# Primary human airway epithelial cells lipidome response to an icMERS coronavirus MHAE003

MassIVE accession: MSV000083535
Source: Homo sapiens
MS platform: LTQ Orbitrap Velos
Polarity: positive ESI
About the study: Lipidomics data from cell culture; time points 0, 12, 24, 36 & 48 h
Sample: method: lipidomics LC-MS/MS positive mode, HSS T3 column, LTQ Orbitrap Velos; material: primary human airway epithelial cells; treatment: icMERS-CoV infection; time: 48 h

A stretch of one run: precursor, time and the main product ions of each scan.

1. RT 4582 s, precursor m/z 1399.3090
m/z  height
450.8276  6
474.6688  3
532.8390  3
552.7368  4
619.7101  4
695.8368  4
734.2662  4
749.9041  5
754.1052  4
765.8530  4
947.3918  4
999.3245  4
1001.1438  7
1023.3153  5
1227.6295  8
1245.4977  3
1382.5540  9
1383.7784  100

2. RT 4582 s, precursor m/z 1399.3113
m/z  height
477.9244  7
519.9385  7
559.9377  8
571.7198  7
619.9715  8
750.1023  7
918.0790  8
1022.2736  14
1036.5905  10
1042.3507  6
1090.3070  12
1096.2029  8
1124.8018  8
1190.4567  8
1341.9169  7
1343.6747  12
1382.0333  22
1382.8530  100

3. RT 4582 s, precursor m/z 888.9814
m/z  height
268.2997  1
272.2946  3
282.3153  1
296.3308  3
300.3257  10
310.3466  1
324.3623  2
328.3570  10
338.3777  2
352.3935  4
356.3884  15
870.9722  4
888.9822  100

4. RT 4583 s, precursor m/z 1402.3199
m/z  height
587.9366  10
815.0875  7
873.2289  9
977.2467  8
1011.4429  10
1048.5005  8
1053.9812  11
1088.4023  8
1229.4612  8
1256.8510  9
1314.8750  13
1341.7872  9
1342.8759  19
1344.1172  13
1345.0522  28
1383.9933  27
1384.8547  68
1385.8619  100

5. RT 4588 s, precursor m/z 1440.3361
m/z  height
861.3462  20
864.2013  19
867.2225  22
879.0029  24
889.2469  42
890.3809  29
1187.2524  26
1215.7638  19
1341.6431  24
1353.7740  19
1381.1592  22
1381.8462  52
1383.6724  19
1385.3397  42
1412.1177  34
1422.9021  72
1423.8730  100
1424.6836  50

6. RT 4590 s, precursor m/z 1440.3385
m/z  height
609.0219  19
833.3630  20
836.7281  27
865.4491  29
879.1823  21
880.3350  21
889.2850  53
1307.8953  20
1351.8804  32
1371.3998  44
1378.1605  21
1379.7758  24
1380.9200  23
1383.5363  36
1384.8440  32
1396.9008  23
1421.9088  42
1422.8640  100

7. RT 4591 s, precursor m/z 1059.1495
m/z  height
906.3368  4
1025.3458  5
1041.7330  3
1042.6106  16
1043.4957  100

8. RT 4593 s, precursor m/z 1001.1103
m/z  height
95.0856  47
100.9276  27
140.1437  34
169.0650  31
169.1707  63
184.0737  51
239.8326  31
389.2119  36
492.5083  32
623.4512  28
730.6631  34
805.8066  34
983.0818  100

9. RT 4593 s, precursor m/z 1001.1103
m/z  height
281.2572  5
662.9893  4
846.3091  4
903.3461  12
927.2642  6
929.4305  5
941.0240  10
942.7365  12
955.3547  14
958.3525  7
965.5142  4
966.4292  6
967.2389  4
969.4127  9
971.5420  9
983.2661  100
984.4728  87
992.8068  4

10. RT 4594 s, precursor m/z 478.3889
m/z  height
168.0540  6
332.4019  5
337.3723  20
349.4268  5
363.1303  5
393.4418  7
405.3114  7
420.4337  16
421.3980  11
432.4791  5
434.6510  6
436.3054  5
442.5358  17
446.4309  5
459.7357  29
460.5457  100
468.8137  7
470.0359  7

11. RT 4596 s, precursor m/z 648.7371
m/z  height
630.8666  100

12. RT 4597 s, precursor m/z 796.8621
m/z  height
795.8518  23
796.3656  1
796.4341  1
796.5013  1
796.5694  1
796.6298  1
796.8629  100
797.1241  1
797.1784  1
797.2466  1
797.3143  1

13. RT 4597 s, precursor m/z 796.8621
m/z  height
665.0415  15
665.9860  100

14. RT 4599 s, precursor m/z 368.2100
m/z  height
132.1143  100
132.8403  4
308.3455  6

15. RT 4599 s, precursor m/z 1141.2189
m/z  height
103.0313  91
132.0783  73
182.2308  77
190.0865  74
207.8314  80
325.1146  91
617.6740  100
743.7782  86
1025.2629  93
1079.3484  90

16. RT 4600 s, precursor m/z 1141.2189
m/z  height
534.8905  5
845.2380  4
860.4164  8
973.4137  5
1040.5979  5
1069.7340  4
1079.3961  6
1081.4323  7
1085.3895  15
1095.8036  10
1104.6345  5
1105.7406  4
1107.6736  11
1108.6234  4
1109.4784  8
1113.6840  10
1123.4915  100
1124.5763  11

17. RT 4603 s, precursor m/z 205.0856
m/z  height
56.9109  6
135.1123  12
148.1465  12
149.1721  72
149.8698  5
161.9166  15
163.1728  100
164.0629  6
169.0325  20
175.9371  3
187.1764  56
188.1283  38

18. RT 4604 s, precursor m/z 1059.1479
m/z  height
98.9835  5
104.8593  6
112.1486  6
124.9996  9
169.8418  5
175.8279  5
184.0730  100
201.1272  14
237.2606  5
267.0690  5
289.9518  5
309.8653  6
404.8171  5
416.1312  6
597.8938  5
644.5597  5
1041.1646  7

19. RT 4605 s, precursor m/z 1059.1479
m/z  height
1024.4463  3
1040.6676  5
1041.4640  12
1042.4397  100

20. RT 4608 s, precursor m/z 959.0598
m/z  height
646.9230  20
647.9995  9
941.3328  57
942.3114  100

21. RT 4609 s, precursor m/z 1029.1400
m/z  height
184.0730  15
258.2393  6
277.2548  5
376.2870  5
537.8347  6
562.0312  5
677.1330  5
738.9465  6
858.0455  5
895.7727  6
1029.1312  100

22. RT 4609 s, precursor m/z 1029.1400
m/z  height
728.0519  6
730.2875  6
744.6500  6
772.8225  5
927.0013  6
936.2856  5
953.3174  6
968.4983  5
969.5670  17
970.5066  5
971.2855  6
983.3010  6
986.4080  6
991.5317  6
994.4355  7
1010.6401  13
1011.4226  86
1012.3851  100

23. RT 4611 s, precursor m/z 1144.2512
m/z  height
804.8114  6
838.2734  9
892.8892  27
963.3768  8
991.9606  6
1034.2322  13
1054.5397  9
1087.3190  11
1088.2886  8
1089.1450  7
1090.3225  23
1096.7064  7
1107.9966  12
1109.1969  10
1110.5389  7
1127.4899  100
1129.4846  9
1130.9012  6

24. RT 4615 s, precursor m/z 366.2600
m/z  height
95.0858  100
109.1012  74
181.9142  76
184.8989  82
240.2309  85
287.2761  66
305.2190  76
306.2050  89
348.3329  81

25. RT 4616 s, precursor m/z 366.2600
m/z  height
123.1518  5
132.1511  11
134.8488  7
218.8124  4
221.0272  5
240.2673  5
248.1295  6
250.2812  3
263.2908  7
274.2527  8
303.3329  5
306.3312  52
307.2644  24
308.3405  19
309.3552  13
328.3037  7
349.3766  100

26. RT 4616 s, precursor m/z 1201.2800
m/z  height
155.0712  6
192.7669  8
319.2077  7
444.4558  6
463.3282  7
472.9305  6
512.5986  7
513.4870  7
594.1956  7
672.9452  8
689.0222  6
748.4168  6
750.3438  7
892.5071  8
1118.3119  7
1146.7012  9
1165.6923  7
1201.2649  100

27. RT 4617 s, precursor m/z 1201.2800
m/z  height
596.7042  20
741.0736  10
763.8115  11
902.1995  10
906.4438  10
933.5223  17
944.4581  10
1141.2952  21
1142.3955  10
1143.5027  15
1145.4546  32
1148.6980  21
1151.1947  15
1166.4086  21
1170.7728  10
1171.5773  14
1183.7306  100
1184.6967  37

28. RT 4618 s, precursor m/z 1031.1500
m/z  height
106.9131  12
113.8686  10
184.0732  100
211.0513  12
236.1376  10
278.2770  11
339.4102  11
342.2689  10
356.3847  11
492.1447  12
498.9341  16
510.4075  12
602.6495  12
679.6343  12
813.8952  10
933.0026  22
933.7674  14
933.9764  14

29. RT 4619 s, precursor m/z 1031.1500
m/z  height
623.0515  6
636.4583  6
663.1301  7
719.1193  6
731.3188  6
774.7679  8
791.1803  6
919.3002  7
970.9734  19
975.3700  5
984.7612  5
985.6931  7
987.0492  7
988.0957  6
995.2313  10
1013.3633  73
1014.3909  100
1022.6328  6

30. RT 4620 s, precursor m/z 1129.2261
m/z  height
368.7116  8
540.1003  14
578.8738  12
805.0306  16
830.1896  11
845.1798  10
862.2765  9
1027.3680  7
1054.9438  10
1060.4158  7
1067.6641  12
1069.3317  17
1070.2230  11
1073.5493  16
1083.7472  9
1111.4969  100
1112.5403  30
1121.0115  7

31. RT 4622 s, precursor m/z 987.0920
m/z  height
97.1014  5
111.1169  6
337.8810  2
369.7524  2
397.9726  2
399.4753  2
401.1096  2
674.7496  5
675.7667  2
705.8981  2
712.3643  2
749.0631  2
753.5978  2
923.1548  2
969.0832  5
970.0886  4
977.7538  2
987.0948  100

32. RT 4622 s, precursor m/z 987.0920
m/z  height
675.0502  3
968.5258  11
969.6481  35
970.3599  100
971.3662  3

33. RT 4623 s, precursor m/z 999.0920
m/z  height
702.9081  5
746.7422  5
761.1759  5
861.3093  5
901.4164  7
911.9077  4
914.0229  8
939.2355  16
940.0247  8
941.1605  12
942.2557  15
943.2562  5
957.4081  5
963.4927  10
964.2985  29
967.3712  10
981.2869  86
982.3584  100

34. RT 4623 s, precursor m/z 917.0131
m/z  height
282.3158  1
296.3314  3
300.3262  14
328.3574  1
338.3783  3
352.3940  6
356.3891  28
357.3924  1
899.0043  5
917.0160  100

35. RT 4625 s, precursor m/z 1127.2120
m/z  height
434.7706  5
538.8624  18
741.0026  4
803.1803  5
885.1793  10
1023.5679  5
1040.2814  9
1065.4723  7
1067.7419  16
1069.5740  11
1081.5775  18
1091.5168  8
1092.4883  8
1095.1381  4
1097.5544  7
1108.6039  10
1109.5271  100
1110.4297  8

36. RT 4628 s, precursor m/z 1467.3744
m/z  height
805.0638  9
863.1068  11
864.2822  14
879.9775  9
891.1713  15
906.1483  12
907.1534  13
908.1592  10
917.4136  9
955.0527  8
1159.4882  7
1295.6569  10
1383.7703  7
1412.8890  7
1420.0134  9
1449.9044  31
1450.8569  57
1451.7750  100

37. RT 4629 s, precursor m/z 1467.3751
m/z  height
668.0434  6
726.0011  6
822.1464  6
863.0288  17
891.1915  15
892.2335  10
905.1605  23
906.1647  24
907.2543  15
1158.4802  8
1190.5811  5
1230.7743  6
1406.9548  13
1407.8807  11
1434.8871  6
1449.0029  16
1449.8633  8
1450.8588  100

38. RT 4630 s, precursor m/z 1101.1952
m/z  height
1048.5433  4
1066.5997  4
1083.2467  7
1084.4801  100

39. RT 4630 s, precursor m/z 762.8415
m/z  height
184.0731  48
185.0768  8
186.0775  4
300.3257  5
338.3780  9
356.3884  100
762.8484  12

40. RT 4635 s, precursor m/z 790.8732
m/z  height
184.0732  13
282.3156  3
300.3259  100
338.3778  14
790.8745  40

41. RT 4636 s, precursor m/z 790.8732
m/z  height
301.1268  40
605.8009  100
661.0320  4
703.1410  3
773.0813  26
774.1237  25

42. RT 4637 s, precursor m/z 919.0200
m/z  height
282.3155  3
296.3312  6
297.3345  3
300.3261  26
301.3296  14
302.3327  1
328.3572  2
329.3606  2
338.3781  6
339.3814  4
352.3937  11
353.3974  8
356.3889  45
357.3921  33
358.3948  3
900.0085  9
901.0111  4
919.0220  100

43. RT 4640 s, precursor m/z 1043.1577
m/z  height
95.0854  3
123.1174  5
124.1119  4
140.1440  7
150.8507  5
169.1710  7
184.0730  9
209.2044  4
294.2837  3
402.1163  5
442.2051  4
487.2368  4
551.2870  5
712.8184  4
1043.1438  100

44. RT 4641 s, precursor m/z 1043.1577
m/z  height
483.3398  5
631.8721  6
776.5344  5
844.7250  6
910.7053  6
944.3723  7
945.6469  8
958.5553  6
983.1964  8
984.1252  14
985.4131  22
1008.3462  23
1011.5697  10
1025.2876  100
1026.3156  99
1027.0817  7
1030.2595  6
1035.1763  7

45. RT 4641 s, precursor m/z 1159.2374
m/z  height
94.9104  90
95.0567  80
141.0496  85
196.9023  76
260.8726  84
301.2527  99
339.1478  91
566.4704  80
599.5927  100
677.8662  90
680.4056  81
816.4461  79
879.2239  93
962.3279  80
963.9440  84
979.4871  79
1034.2892  84
1146.3398  87

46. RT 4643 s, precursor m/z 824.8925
m/z  height
558.5968  1
614.6593  1
824.8933  100

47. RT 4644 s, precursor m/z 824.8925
m/z  height
551.7660  100

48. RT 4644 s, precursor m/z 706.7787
m/z  height
184.0731  100
185.0769  4
282.3153  43
286.3102  3
310.3462  6
338.3777  47
356.3882  6
384.4203  4
538.5912  13
548.6115  42
576.6438  27
578.6595  16
594.6530  10
706.7838  28

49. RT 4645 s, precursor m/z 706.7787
m/z  height
184.2273  28
356.7682  7
538.8417  41
548.8779  100
552.9199  14
576.9192  82
578.0157  18
578.9125  56
580.4513  12
594.9799  16
604.9924  7
618.8967  26
646.9135  11
649.1012  15
662.9298  6
688.7938  50
689.8240  38
690.6177  7

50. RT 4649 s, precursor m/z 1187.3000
m/z  height
578.6113  23
591.0712  13
607.7393  13
726.0883  17
876.7440  17
911.4685  20
1014.2410  20
1102.3319  24
1127.5691  18
1128.4470  18
1129.4583  18
1131.6880  35
1133.2896  15
1136.6185  18
1153.3258  19
1157.5671  20
1169.4420  100
1170.1962  16

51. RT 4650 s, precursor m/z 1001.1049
m/z  height
110.0090  6
116.9878  6
146.9759  5
156.0383  6
184.0738  16
220.9476  7
253.2169  8
299.7036  5
684.0054  7
752.2720  6
797.6227  7
825.9073  8
967.9142  8
1001.0939  100

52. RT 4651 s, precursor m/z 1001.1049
m/z  height
730.7404  9
817.8652  12
860.2037  12
913.4319  10
914.2101  6
926.7112  6
940.9691  12
942.0696  8
943.1588  7
944.3770  6
955.4155  7
966.2705  14
970.4354  7
971.7701  15
982.6667  16
983.4814  100
984.4725  89
985.3774  8

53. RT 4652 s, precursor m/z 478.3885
m/z  height
323.3740  4
361.1887  4
379.3459  4
393.4344  9
415.4341  5
417.4385  5
419.7238  21
420.6947  9
421.6990  5
422.6780  5
435.5111  7
442.3350  8
443.4760  9
450.6631  7
459.6819  27
460.5587  100
461.4843  45
462.3610  4

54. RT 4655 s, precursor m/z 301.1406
m/z  height
131.1217  13
137.0722  23
176.1947  13
183.1171  23
189.2414  14
204.1938  32
205.0312  22
216.1525  20
217.1856  27
218.1659  22
221.1438  20
226.0599  42
242.1721  30
245.2724  31
255.3148  85
256.2460  30
257.2000  44
259.1718  100

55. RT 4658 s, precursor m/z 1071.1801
m/z  height
131.0639  4
184.0721  10
227.8304  4
272.8344  4
304.7742  3
400.8319  4
437.3885  3
479.3221  5
794.4652  4
1071.1785  100

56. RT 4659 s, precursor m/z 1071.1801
m/z  height
606.8220  5
607.6307  7
804.2133  6
887.2395  5
963.8412  10
984.5375  6
1011.1899  22
1013.5891  6
1025.8867  9
1027.0522  16
1028.0728  6
1029.6829  6
1035.5326  13
1036.6575  12
1051.9290  9
1053.3420  100
1054.4161  84
1062.8248  8

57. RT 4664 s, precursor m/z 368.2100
m/z  height
128.1703  9
173.0558  12
237.2733  11
238.1999  10
240.2831  12
280.6936  14
281.3344  13
283.2178  13
290.3515  10
306.1233  9
310.3760  60
311.3657  37
324.3257  16
326.4070  32
336.2797  11
349.7133  74
351.3885  100

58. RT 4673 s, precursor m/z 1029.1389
m/z  height
580.0652  4
606.5276  4
730.6353  5
741.8760  5
745.0323  6
758.9609  5
795.2550  4
861.1368  5
901.3585  5
969.2866  12
970.1628  5
971.2659  12
983.8253  5
985.0525  7
993.3807  7
999.0812  11
1011.3818  85
1012.3997  100

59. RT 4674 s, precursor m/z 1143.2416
m/z  height
525.6398  8
730.5551  9
809.9858  7
816.9756  7
985.8956  6
1015.4973  9
1030.6521  6
1067.6254  7
1080.0176  9
1083.3087  13
1099.0515  6
1100.7205  13
1107.8254  6
1111.6445  9
1113.9039  8
1120.6521  8
1125.4395  100
1126.6158  60

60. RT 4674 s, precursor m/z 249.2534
m/z  height
118.1775  30
132.1712  100
132.7946  10
231.3431  4

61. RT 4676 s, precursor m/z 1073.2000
m/z  height
550.9008  7
566.8658  9
586.6598  7
774.8236  7
802.1023  10
929.1862  6
952.9657  7
975.3900  9
976.3768  11
988.0765  10
1013.2471  25
1029.2581  8
1037.3807  7
1054.4640  21
1055.3923  100
1056.4493  76
1057.4227  6
1064.8865  8

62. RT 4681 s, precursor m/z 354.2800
m/z  height
103.1256  100
118.1589  25
175.1174  70
337.3733  41

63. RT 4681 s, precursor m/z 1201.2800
m/z  height
136.8312  68
179.9594  78
237.7904  82
240.8167  89
467.3519  81
734.1748  91
1159.8269  100

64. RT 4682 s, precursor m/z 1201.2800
m/z  height
666.8541  12
736.9072  11
775.4060  17
836.0303  15
846.1895  12
950.2043  16
1103.6451  12
1122.0432  12
1129.6920  13
1136.6168  32
1142.1700  12
1143.3333  16
1143.9935  14
1145.4774  14
1165.4614  34
1173.4299  16
1183.7474  100
1184.5959  20

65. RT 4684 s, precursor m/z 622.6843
m/z  height
562.6996  6
604.8539  100
605.7402  13

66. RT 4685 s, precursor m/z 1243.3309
m/z  height
654.8381  9
681.8751  16
682.6933  15
709.1317  16
725.0675  10
1023.9326  13
1047.5707  13
1117.6422  10
1157.6082  9
1158.3390  17
1174.0804  10
1183.8501  9
1186.2941  15
1187.6147  14
1200.3634  26
1206.8959  17
1225.5653  100
1226.6646  22

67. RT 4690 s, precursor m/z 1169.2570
m/z  height
622.9604  8
749.2446  7
790.2007  7
805.2654  8
883.0778  8
1082.0957  14
1091.5969  9
1109.4701  8
1110.2924  11
1111.6554  12
1125.2122  8
1133.6490  10
1134.5457  15
1137.7141  9
1139.6783  10
1147.7974  12
1151.6447  100
1152.5487  12

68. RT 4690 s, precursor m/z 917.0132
m/z  height
282.3151  1
296.3310  3
300.3258  11
328.3571  1
338.3778  2
352.3931  5
356.3884  22
829.5695  1
899.0016  4
917.0143  100

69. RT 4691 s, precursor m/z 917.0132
m/z  height
829.8896  7
899.3060  100
900.3082  50

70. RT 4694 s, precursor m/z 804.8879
m/z  height
133.0843  1
142.1225  5
184.0732  9
194.1508  1
272.2963  1
296.3305  4
300.3257  17
328.3584  1
338.3800  2
352.3926  1
356.3886  13
513.3696  1
548.6113  1
610.6743  1
680.6370  2
746.4936  1
786.8755  3
804.8898  100

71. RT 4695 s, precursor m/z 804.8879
m/z  height
414.3781  7
548.9214  8
591.7257  5
651.0325  8
661.6249  6
663.8152  16
680.9028  18
693.2319  5
716.9869  5
744.0602  5
745.0295  19
746.0051  12
746.9172  20
761.2043  7
761.9537  14
770.3256  5
787.0608  100
788.0176  42

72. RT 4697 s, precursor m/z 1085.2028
m/z  height
95.0858  3
99.9102  3
109.1010  4
124.9996  8
184.0731  100
215.0141  3
273.7271  3
1067.1833  3

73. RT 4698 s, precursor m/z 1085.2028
m/z  height
750.8152  8
772.9080  14
972.4413  9
986.4781  6
987.4055  13
1000.2502  15
1000.9651  18
1025.3380  15
1026.2083  13
1027.0380  17
1049.3938  10
1050.6306  10
1051.5983  8
1053.6031  6
1055.5790  17
1066.7239  8
1067.5504  100
1068.5461  78

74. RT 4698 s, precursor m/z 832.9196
m/z  height
184.0732  19
185.0760  2
272.2954  3
276.3392  1
282.3157  2
296.3311  4
300.3257  20
324.3628  1
328.3566  4
338.3780  18
352.3911  1
356.3899  3
744.8306  2
745.4731  3
747.5155  2
771.4211  1
814.9095  4
832.9218  100
